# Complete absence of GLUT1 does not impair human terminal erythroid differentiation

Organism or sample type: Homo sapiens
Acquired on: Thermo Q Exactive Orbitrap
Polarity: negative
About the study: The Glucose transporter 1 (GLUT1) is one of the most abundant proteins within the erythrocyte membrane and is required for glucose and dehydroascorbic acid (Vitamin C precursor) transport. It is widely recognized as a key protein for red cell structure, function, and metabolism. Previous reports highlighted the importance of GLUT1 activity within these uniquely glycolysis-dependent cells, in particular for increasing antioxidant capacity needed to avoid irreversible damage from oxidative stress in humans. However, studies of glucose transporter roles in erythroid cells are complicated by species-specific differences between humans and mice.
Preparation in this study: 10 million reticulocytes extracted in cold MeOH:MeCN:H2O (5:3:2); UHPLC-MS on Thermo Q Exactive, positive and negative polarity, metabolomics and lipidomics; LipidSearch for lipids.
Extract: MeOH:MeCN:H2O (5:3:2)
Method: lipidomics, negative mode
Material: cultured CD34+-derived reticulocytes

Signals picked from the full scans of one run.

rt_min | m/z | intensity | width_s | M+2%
2.11 | 633.1759 | 1.3e4 | 6 | -
2.11 | 393.9630 | 1.1e4 | 3 | -
2.11 | 197.0814 | 9.5e3 | 7 | -
2.12 | 561.2508 | 4.8e4 | 2 | -
2.12 | 312.0853 | 3.0e4 | 3 | -
2.12 | 549.3222 | 2.6e4 | 3 | -
2.12 | 457.2352 | 1.6e4 | 2 | -
2.12 | 908.5860 | 1.4e4 | 4 | -
2.12 | 251.1288 | 1.3e4 | 23 | -
2.12 | 254.2204 | 1.2e4 | 2 | -
2.13 | 341.2697 | 3.0e4 | 4 | -
2.13 | 383.2803 | 1.4e4 | 8 | -
2.13 | 211.9287 | 1.4e4 | 30 | -
2.13 | 181.0862 | 1.2e4 | 27 | -
2.13 | 219.8748 | 5.6e4 | 41 | -
2.13 | 622.3361 | 3.2e4 | 2 | -
2.13 | 197.9058 | 2.7e4 | 33 | -
2.13 | 1158.1681 | 1.6e4 | 6 | -
2.13 | 745.1393 | 1.5e4 | 13 | -
2.13 | 815.1790 | 1.4e4 | 8 | -
2.13 | 359.0149 | 1.3e4 | 6 | -
2.13 | 648.1677 | 1.3e4 | 8 | -
2.13 | 157.0608 | 1.2e4 | 15 | -
2.13 | 255.1602 | 1.2e4 | 5 | -
2.14 | 209.9485 | 1.5e5 | 39 | 14
2.14 | 446.2583 | 1.1e5 | 3 | -
2.14 | 171.8844 | 9.5e4 | 34 | -
2.14 | 407.1873 | 7.3e4 | 3 | -
2.14 | 410.1617 | 5.8e4 | 3 | -
2.14 | 147.7889 | 4.7e4 | 3 | -
2.14 | 424.2470 | 3.1e4 | 2 | -
2.14 | 173.8815 | 3.1e4 | 39 | -
2.14 | 183.0111 | 3.0e4 | 2 | -
2.14 | 904.5563 | 2.9e4 | 6 | -
2.14 | 570.2844 | 2.4e4 | 2 | -
2.14 | 523.3514 | 2.1e4 | 4 | -
2.14 | 284.2312 | 1.8e4 | 12 | -
2.14 | 416.3747 | 1.7e4 | 3 | -
2.14 | 593.1599 | 1.6e4 | 2 | -
2.14 | 373.0454 | 1.2e4 | 3 | -
2.14 | 381.2612 | 1.2e4 | 4 | -
2.14 | 142.0862 | 1.0e4 | 5 | -
2.15 | 247.8922 | 5.9e4 | 38 | -
2.15 | 388.1580 | 5.7e4 | 3 | -
2.15 | 339.1392 | 5.0e4 | 3 | -
2.15 | 216.8799 | 4.6e4 | 50 | -
2.15 | 433.2355 | 2.3e4 | 2 | -
2.15 | 679.2870 | 1.9e4 | 3 | -
2.15 | 249.8918 | 1.7e4 | 28 | -
2.15 | 226.1809 | 1.5e4 | 6 | -
2.15 | 214.1444 | 1.3e4 | 13 | -
2.15 | 161.0710 | 1.0e4 | 3 | -
2.16 | 250.1447 | 1.4e5 | 3 | -
2.16 | 608.3572 | 1.2e5 | 2 | -
2.16 | 455.3380 | 5.0e4 | 3 | -
2.16 | 621.3049 | 4.2e4 | 3 | -
2.16 | 678.3498 | 2.3e4 | 2 | -
2.16 | 219.9770 | 2.2e4 | 60 | -
2.16 | 229.1083 | 1.2e4 | 3 | -
2.16 | 224.1401 | 9.4e3 | 4 | -
2.17 | 339.1817 | 7.1e4 | 3 | -
2.17 | 557.3500 | 6.3e4 | 2 | -
2.17 | 305.2157 | 5.9e4 | 4 | -
2.17 | 249.1858 | 5.5e4 | 4 | -
2.17 | 434.2584 | 2.0e4 | 4 | -
2.17 | 237.1131 | 2.0e4 | 9 | -
2.17 | 145.0495 | 1.3e4 | 5 | -
2.17 | 201.9055 | 1.1e4 | 6 | -
2.18 | 533.2886 | 1.4e5 | 4 | -
2.18 | 571.2893 | 9.7e4 | 3 | -
2.18 | 431.3165 | 8.9e4 | 2 | -
2.18 | 496.2676 | 3.6e4 | 4 | -
2.18 | 495.2732 | 2.9e4 | 4 | -
2.18 | 541.3445 | 2.8e4 | 2 | -
2.18 | 408.2520 | 2.4e4 | 3 | -
2.18 | 593.0265 | 2.3e4 | 2 | -
2.18 | 253.1809 | 1.1e4 | 3 | -
2.18 | 211.0971 | 1.1e4 | 5 | -
2.18 | 157.0497 | 1.1e4 | 6 | -
2.18 | 552.3307 | 5.4e4 | 5 | -
2.18 | 510.3201 | 2.7e4 | 4 | -
2.18 | 571.3275 | 2.5e4 | 9 | -
2.18 | 722.4074 | 2.4e4 | 2 | -
2.18 | 340.0958 | 1.7e4 | 2 | -
2.18 | 395.1826 | 1.5e4 | 2 | -
2.19 | 341.1795 | 1.8e4 | 2 | -
2.19 | 597.2824 | 1.8e4 | 7 | -
2.19 | 164.0707 | 1.2e4 | 13 | -
2.19 | 633.1763 | 1.0e4 | 2 | -
2.19 | 566.3101 | 1.5e5 | 2 | -
2.19 | 624.3155 | 5.6e4 | 3 | -
2.19 | 172.1050 | 1.4e4 | 5 | -
2.19 | 495.1808 | 1.4e4 | 4 | -
2.19 | 177.0911 | 1.1e4 | 4 | -
2.19 | 167.0897 | 1.1e4 | 4 | -
2.20 | 265.1810 | 7.0e4 | 3 | -
2.20 | 613.0328 | 6.6e4 | 3 | -
2.20 | 460.2450 | 5.5e4 | 8 | -
2.20 | 615.2962 | 5.3e4 | 3 | -
2.20 | 482.3486 | 4.9e4 | 2 | -
2.20 | 220.1464 | 4.7e4 | 3 | -
2.20 | 669.4014 | 3.9e4 | 3 | -
2.20 | 294.1789 | 3.0e4 | 21 | -
2.20 | 1175.1797 | 1.3e4 | 7 | -
2.21 | 941.4570 | 8.0e4 | 3 | -
2.21 | 572.2970 | 3.8e4 | 6 | -
2.21 | 463.2191 | 2.2e4 | 9 | -
2.21 | 255.2275 | 2.1e4 | 3 | -
2.23 | 597.3047 | 9.4e4 | 4 | -
2.23 | 713.3522 | 5.5e4 | 3 | -
2.23 | 166.0394 | 4.5e4 | 3 | -
2.23 | 483.2730 | 4.1e4 | 3 | -
2.23 | 373.0452 | 4.1e4 | 5 | -
2.23 | 150.0080 | 3.6e4 | 3 | -
2.23 | 441.2372 | 1.7e4 | 5 | -
2.23 | 141.0545 | 1.3e4 | 4 | -
2.23 | 156.1019 | 1.2e4 | 7 | -
2.23 | 257.2122 | 1.2e4 | 5 | -
2.23 | 557.2886 | 1.6e5 | 4 | -
2.23 | 522.2835 | 7.3e4 | 5 | -
2.23 | 401.1640 | 5.3e4 | 2 | -
2.23 | 683.3228 | 4.7e4 | 2 | -
2.23 | 575.3407 | 3.3e4 | 2 | -
2.23 | 515.6808 | 2.7e4 | 9 | -
2.23 | 323.2593 | 2.6e4 | 11 | -
2.23 | 646.3365 | 1.3e4 | 3 | -
2.23 | 253.1444 | 1.2e4 | 4 | -
2.24 | 291.1965 | 9.1e4 | 2 | -
2.24 | 307.1949 | 8.3e4 | 3 | -
2.24 | 592.3258 | 5.2e4 | 2 | -
2.24 | 639.2633 | 3.3e4 | 2 | -
2.24 | 699.3208 | 2.9e4 | 2 | -
2.24 | 636.3882 | 2.8e4 | 2 | -
2.24 | 664.3477 | 2.2e4 | 2 | -
2.24 | 449.3275 | 1.7e4 | 7 | -
2.24 | 245.9033 | 1.7e4 | 4 | -
2.24 | 243.1600 | 1.5e4 | 34 | -
2.24 | 237.1856 | 1.4e4 | 6 | -
2.25 | 303.2331 | 4.9e4 | 3 | -
2.25 | 620.3216 | 3.5e4 | 4 | -
2.25 | 309.2436 | 2.4e4 | 9 | -
2.25 | 583.2848 | 2.4e4 | 3 | -
2.25 | 647.3193 | 2.2e4 | 3 | -
2.25 | 168.8353 | 1.1e4 | 3 | -
2.26 | 421.2029 | 5.5e4 | 3 | -
2.26 | 409.2361 | 5.0e4 | 3 | -
2.26 | 630.3415 | 5.0e4 | 3 | -
2.26 | 285.2436 | 4.6e4 | 6 | -
2.26 | 424.1775 | 4.1e4 | 3 | -
2.26 | 768.4485 | 3.5e4 | 3 | -
2.26 | 528.3094 | 3.3e4 | 2 | -
2.26 | 585.2559 | 2.4e4 | 4 | -
2.26 | 174.9331 | 2.1e4 | 27 | -
2.26 | 581.2870 | 2.0e4 | 6 | -
2.26 | 201.8584 | 1.9e4 | 35 | -
2.26 | 634.3725 | 1.7e4 | 4 | -
2.26 | 185.9104 | 1.4e4 | 12 | -
2.26 | 142.0498 | 1.3e4 | 10 | -
2.26 | 425.2579 | 1.7e5 | 2 | -
2.26 | 504.3094 | 1.6e5 | 2 | -
2.26 | 559.3043 | 1.4e5 | 4 | -
2.26 | 469.2837 | 8.5e4 | 2 | -
2.26 | 606.3419 | 6.6e4 | 3 | -
2.26 | 267.2329 | 4.7e4 | 3 | -
2.26 | 652.3472 | 4.5e4 | 4 | -
2.26 | 429.2857 | 4.4e4 | 4 | -
2.26 | 136.0565 | 3.7e4 | 3 | -
2.26 | 513.3098 | 3.6e4 | 2 | -
2.26 | 355.2855 | 3.2e4 | 3 | -
2.26 | 557.3347 | 2.6e4 | 3 | -
2.26 | 981.4879 | 2.5e4 | 2 | -
2.26 | 257.1504 | 1.7e4 | 22 | -
2.26 | 511.2930 | 1.6e4 | 4 | -
2.26 | 313.2749 | 1.6e4 | 4 | -
2.26 | 288.1817 | 1.4e4 | 33 | -
2.26 | 209.0926 | 1.3e4 | 7 | -
2.27 | 445.2959 | 4.8e4 | 2 | -
2.27 | 766.4032 | 4.3e4 | 2 | -
2.27 | 808.4258 | 3.7e4 | 4 | -
2.27 | 660.3501 | 2.8e4 | 2 | -
2.27 | 1176.1795 | 1.9e4 | 33 | -
2.27 | 589.2846 | 1.5e4 | 4 | -
2.27 | 211.0971 | 1.4e4 | 2 | -
2.28 | 305.2157 | 9.3e4 | 2 | -
2.28 | 417.2107 | 7.0e4 | 5 | -
2.28 | 537.3223 | 6.5e4 | 3 | -
2.28 | 594.3417 | 6.2e4 | 2 | -
2.28 | 465.3220 | 5.7e4 | 4 | -
2.28 | 925.4622 | 2.7e4 | 2 | -
2.28 | 806.4105 | 2.4e4 | 3 | -
2.29 | 297.1861 | 8.6e4 | 3 | -
2.29 | 321.2198 | 4.8e4 | 4 | -
2.29 | 572.3364 | 4.2e4 | 5 | -
2.29 | 582.2807 | 4.2e4 | 4 | -
2.29 | 764.4344 | 2.2e4 | 5 | -
2.29 | 571.3490 | 1.8e4 | 5 | -
2.29 | 430.3538 | 1.8e4 | 2 | -
2.29 | 257.1395 | 1.4e4 | 24 | -
2.30 | 476.2782 | 2.1e5 | 3 | -
2.30 | 597.3435 | 1.1e5 | 4 | -
